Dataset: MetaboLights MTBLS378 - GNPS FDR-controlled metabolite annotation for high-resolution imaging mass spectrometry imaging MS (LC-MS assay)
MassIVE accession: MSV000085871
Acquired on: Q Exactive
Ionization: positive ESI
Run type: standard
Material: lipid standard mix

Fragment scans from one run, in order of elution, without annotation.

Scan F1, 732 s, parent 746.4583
184.074 [999]
728.454 [437]
71.059 [296]
71.064 [120]
712.453 [77]
740.432 [47]
544.661 [43]
72.920 [34]
204.196 [33]

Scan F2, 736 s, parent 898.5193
898.529 [999]
184.074 [441]
880.502 [332]
864.518 [128]
862.509 [41]
889.541 [37]
889.042 [29]
844.526 [14]
185.076 [13]
740.389 [12]
812.505 [10]
723.709 [10]
852.518 [10]
723.819 [10]
846.540 [9]
838.533 [9]

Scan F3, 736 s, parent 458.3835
423.277 [999]
295.225 [716]
270.207 [413]
341.294 [407]
277.216 [389]
184.073 [342]
413.290 [272]
330.800 [245]
236.890 [208]
88.023 [168]

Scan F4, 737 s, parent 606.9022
184.074 [999]
606.907 [539]
367.260 [135]
338.258 [73]
597.886 [58]
336.241 [57]
383.253 [51]
477.298 [42]
337.246 [42]
323.231 [42]
419.671 [38]
63.078 [29]
119.057 [29]

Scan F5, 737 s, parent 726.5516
726.553 [999]
184.073 [301]
629.478 [101]
545.389 [83]
351.252 [78]
229.144 [71]
227.129 [68]
529.391 [63]
277.217 [62]
611.469 [57]
708.544 [50]
505.353 [43]
717.427 [19]
423.276 [18]
515.375 [17]
628.468 [17]
383.242 [16]
128.144 [16]
563.394 [16]
527.374 [15]
291.079 [15]
354.699 [13]
269.175 [13]
90.971 [12]
243.746 [11]
209.834 [10]
138.920 [10]

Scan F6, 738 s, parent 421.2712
155.011 [999]
421.271 [887]
267.269 [256]
255.237 [45]
363.303 [44]
391.812 [43]
165.111 [39]
74.096 [35]
146.090 [35]
137.930 [33]

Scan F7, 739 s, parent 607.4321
607.427 [999]
184.074 [816]
477.296 [268]
338.259 [173]
383.254 [55]
495.303 [54]
547.411 [44]
384.258 [37]
448.365 [31]
337.248 [28]
423.290 [28]
245.229 [28]
480.831 [28]
339.263 [28]
238.925 [27]
147.989 [27]
166.930 [25]
119.850 [25]
88.881 [21]

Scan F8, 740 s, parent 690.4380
690.432 [999]
672.424 [738]
184.074 [179]

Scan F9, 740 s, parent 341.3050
341.305 [999]
71.112 [254]
71.108 [129]
334.671 [32]
221.061 [31]
261.390 [30]
163.732 [29]
133.192 [29]
55.266 [27]

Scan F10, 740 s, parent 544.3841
225.076 [999]
184.074 [831]
527.358 [466]
397.220 [185]
337.203 [174]
355.210 [109]
185.077 [61]
472.512 [58]
258.133 [52]
294.783 [49]
122.853 [45]
134.020 [44]
91.892 [40]

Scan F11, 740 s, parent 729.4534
729.451 [999]
184.074 [546]
71.024 [294]
71.028 [214]
723.549 [56]

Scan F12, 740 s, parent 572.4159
572.416 [999]
184.074 [210]
225.076 [185]
524.403 [26]
106.041 [26]
76.965 [24]
106.128 [24]
78.060 [22]
